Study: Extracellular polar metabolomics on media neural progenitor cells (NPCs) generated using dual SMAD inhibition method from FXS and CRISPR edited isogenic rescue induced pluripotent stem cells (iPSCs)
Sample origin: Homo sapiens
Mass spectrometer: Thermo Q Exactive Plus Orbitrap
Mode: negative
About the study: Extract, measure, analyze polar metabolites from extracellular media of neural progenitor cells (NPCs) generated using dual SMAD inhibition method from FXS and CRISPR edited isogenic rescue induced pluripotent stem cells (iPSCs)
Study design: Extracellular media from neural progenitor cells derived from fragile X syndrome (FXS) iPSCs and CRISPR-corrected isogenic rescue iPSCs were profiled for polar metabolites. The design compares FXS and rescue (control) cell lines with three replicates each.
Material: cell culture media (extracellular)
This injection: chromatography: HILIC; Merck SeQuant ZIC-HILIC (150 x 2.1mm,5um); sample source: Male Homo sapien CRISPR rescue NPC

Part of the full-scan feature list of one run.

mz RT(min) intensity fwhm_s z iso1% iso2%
72.044 8.20 1.5e5 10 - - -
220.083 8.20 1.4e5 6 - - -
139.039 8.20 1.4e5 30 - - -
191.019 8.20 1.4e5 17 - - -
94.950 8.20 1.3e5 30 - - -
460.172 8.20 1.2e5 17 - - -
545.213 8.20 1.1e5 7 1 20 -
252.088 8.20 1.1e5 4 - - -
332.115 8.20 9.2e4 11 - - -
231.088 8.20 8.5e4 4 - - -
234.099 8.20 8.3e4 3 - - -
327.141 8.20 7.5e4 4 - - -
279.100 8.20 7.3e4 6 - - -
298.105 8.20 7.1e4 18 - - -
314.103 8.20 6.4e4 7 - - -
240.100 8.20 6.3e4 4 - - -
315.101 8.21 1.8e5 10 1 17 -
627.221 8.21 1.5e5 18 - - -
461.170 8.21 7.0e4 14 1 25 -
107.024 8.22 7.3e5 10 - - -
97.039 8.22 3.8e5 14 - - -
87.044 8.22 2.8e5 44 - - -
211.072 8.22 2.6e5 16 - - -
97.181 8.22 1.2e5 11 - - -
252.100 8.22 1.1e5 17 - - -
72.008 8.22 1.1e5 16 - - -
142.038 8.22 9.9e4 8 - - -
329.078 8.22 9.5e4 20 - - -
281.115 8.22 8.7e4 4 - - -
203.067 8.22 7.7e4 7 - - -
280.095 8.22 6.9e4 10 - - -
607.228 8.22 6.3e4 10 - - -
233.068 8.22 6.0e4 3 - - -
459.170 8.23 3.5e5 17 - - -
540.054 8.23 1.5e5 13 1 18 -
145.116 8.25 6.3e5 8 - - -
481.165 8.25 3.9e5 20 - - -
253.083 8.25 3.2e5 18 - - -
475.147 8.25 2.9e5 15 1 17 -
145.048 8.25 2.4e5 8 - - -
306.077 8.25 1.8e5 24 - - -
236.104 8.25 1.7e5 16 - - -
321.024 8.25 1.7e5 22 - - -
662.102 8.25 1.4e5 14 1 25 -
153.055 8.25 1.1e5 6 - - -
166.050 8.25 8.3e4 6 - - -
273.110 8.25 7.8e4 8 - - -
201.019 8.27 2.1e5 11 - - -
126.055 8.27 2.0e5 35 - - -
94.991 8.27 1.4e5 8 - - -
137.023 8.27 1.1e5 59 - - -
264.100 8.27 9.7e4 4 - - -
149.071 8.27 8.4e4 7 - - -
258.099 8.27 7.5e4 8 - - -
294.111 8.27 7.4e4 10 - - -
649.233 8.28 5.5e4 10 - - -
108.044 8.29 2.4e5 55 - - -
529.159 8.29 2.1e5 10 1 22 -
138.055 8.29 1.0e5 59 - - -
132.042 8.29 1.0e5 11 - - -
247.039 8.29 8.3e4 4 - - -
329.125 8.29 5.9e4 48 - - -
418.147 8.30 6.1e4 14 - - -
130.040 8.32 5.0e5 7 - - -
145.005 8.32 3.7e5 6 - - -
311.110 8.32 3.7e5 10 1 5 18
182.046 8.32 1.4e5 31 - - -
199.073 8.32 1.3e5 7 - - -
258.062 8.32 1.2e5 9 - - -
490.186 8.32 1.1e5 10 - - -
185.111 8.32 1.1e5 10 - - -
655.230 8.32 9.9e4 10 - - -
147.055 8.32 9.6e4 6 - - -
209.093 8.32 9.2e4 9 - - -
310.105 8.32 6.1e4 10 - - -
230.104 8.32 1.0e5 6 - - -
222.098 8.32 1.0e5 11 - - -
240.089 8.32 9.4e4 12 - - -
300.101 8.32 5.9e4 16 - - -
468.119 8.32 5.8e4 10 - - -
145.117 8.34 1.9e5 7 - - -
135.030 8.34 1.4e5 4 - - -
255.099 8.34 1.4e5 26 - - -
239.105 8.34 1.2e5 11 - - -
236.077 8.34 9.6e4 21 - - -
249.089 8.34 6.3e4 4 - - -
404.105 8.35 4.9e5 14 - - -
608.205 8.35 1.6e5 10 1 23 -
487.141 8.35 1.1e5 13 - - -
487.208 8.35 1.1e5 13 1 17 -
467.149 8.35 8.0e4 10 - - -
445.154 8.35 5.5e4 11 - - -
579.208 8.37 3.3e5 14 1 25 -
238.072 8.37 3.0e5 17 - - -
293.099 8.37 3.0e5 13 - - -
188.056 8.37 2.7e5 29 - - -
173.056 8.37 2.1e5 26 - - -
181.061 8.37 9.1e4 20 - - -
153.055 8.37 6.2e4 6 - - -
683.226 8.37 7.8e4 10 1 26 -
299.097 8.39 4.1e5 15 - - -
378.994 8.39 1.9e5 17 1 20 -
470.152 8.39 1.7e5 13 - - -
151.039 8.39 1.3e5 59 - - -
111.044 8.39 8.2e4 7 - - -
542.173 8.39 5.9e4 13 - - -
412.158 8.39 5.6e4 18 - - -
305.012 8.39 3.7e5 11 - - -
667.301 8.39 7.6e4 16 1 29 -
397.004 8.41 3.8e5 17 1 20 12
94.976 8.41 2.3e5 9 - - -
94.991 8.41 1.4e5 6 - - -
140.034 8.41 1.1e5 54 - - -
405.108 8.41 8.2e4 13 1 22 -
154.086 8.41 7.5e4 11 - - -
497.182 8.41 6.3e4 11 - - -
509.160 8.42 9.8e4 13 1 18 -
653.285 8.42 6.6e4 19 1 33 -
116.070 8.44 5.0e5 110 - - -
124.050 8.44 4.6e5 37 - - -
135.030 8.44 2.1e5 4 - - -
203.057 8.44 1.1e5 11 - - -
154.050 8.44 8.6e4 17 - - -
208.061 8.44 6.4e4 7 - - -
150.055 8.44 6.0e4 9 - - -
92.974 8.44 6.0e4 10 - - -
534.204 8.44 1.5e5 11 1 22 -
382.989 8.44 1.1e5 13 1 21 -
579.241 8.44 7.1e4 16 1 29 -
265.083 8.46 3.9e5 11 - - -
496.179 8.46 3.1e5 13 - - -
363.091 8.46 1.0e5 11 1 12 -
298.990 8.46 7.4e4 11 - - -
461.043 8.47 6.6e4 10 - - -
193.035 8.48 1.6e5 21 - - -
341.009 8.48 7.1e4 10 - - -
172.969 8.48 6.3e4 10 - - -
287.912 8.48 5.9e4 10 - - -
130.040 8.51 6.3e5 17 - - -
175.062 8.51 4.3e5 19 - - -
144.056 8.51 3.2e5 11 - - -
160.051 8.51 3.0e5 17 - - -
119.024 8.51 2.6e5 13 - - -
146.071 8.51 2.4e5 14 - - -
133.040 8.51 2.4e5 16 - - -
210.078 8.51 2.0e5 17 - - -
200.093 8.51 1.8e5 13 - - -
201.077 8.51 1.7e5 23 - - -
119.060 8.51 1.7e5 16 - - -
183.067 8.51 1.7e5 11 - - -
156.056 8.51 1.6e5 11 - - -
89.013 8.51 1.5e5 10 - - -
161.082 8.51 1.4e5 11 - - -
196.062 8.51 1.4e5 16 - - -
178.061 8.51 1.4e5 16 - - -
94.991 8.51 1.4e5 7 - - -
194.939 8.51 1.3e5 9 - - -
203.093 8.51 1.3e5 11 - - -
199.062 8.51 1.2e5 11 - - -
217.072 8.51 1.1e5 13 - - -
169.051 8.51 1.1e5 16 - - -
165.066 8.51 9.8e4 14 - - -
237.060 8.51 9.7e4 20 - - -
257.115 8.51 7.9e4 9 - - -
226.109 8.51 7.5e4 4 - - -
234.929 8.51 6.5e4 11 - - -
258.071 8.51 6.8e4 7 1 24 -
133.051 8.53 7.1e5 6 - - -
446.152 8.53 7.0e5 8 1 20 4
159.067 8.53 6.6e5 13 - - -
108.019 8.53 4.8e5 11 - - -
150.066 8.53 4.3e5 52 - - -
110.035 8.53 4.0e5 21 - - -
162.066 8.53 3.6e5 17 - - -
198.078 8.53 3.5e5 13 - - -
177.077 8.53 3.0e5 13 - - -
187.062 8.53 2.8e5 17 - - -
116.024 8.53 2.7e5 10 - - -
146.035 8.53 2.6e5 13 - - -
138.066 8.53 2.4e5 10 - - -
135.030 8.53 2.1e5 7 - - -
158.046 8.53 2.1e5 11 - - -
152.045 8.53 2.0e5 11 - - -
164.046 8.53 2.0e5 19 - - -
166.061 8.53 2.0e5 6 - - -
108.055 8.53 1.9e5 11 - - -
150.030 8.53 1.8e5 11 - - -
138.030 8.53 1.8e5 7 - - -
123.019 8.53 1.7e5 29 - - -
174.066 8.53 1.7e5 10 - - -
120.019 8.53 1.7e5 11 - - -
132.019 8.53 1.5e5 13 - - -
212.094 8.53 1.3e5 17 - - -
164.082 8.53 1.3e5 16 - - -
191.093 8.53 1.3e5 10 - - -
158.035 8.53 1.2e5 11 - - -
133.059 8.53 1.2e5 17 - - -
118.003 8.53 1.2e5 14 - - -
148.014 8.53 1.2e5 118 - - -
205.072 8.53 1.1e5 11 - - -
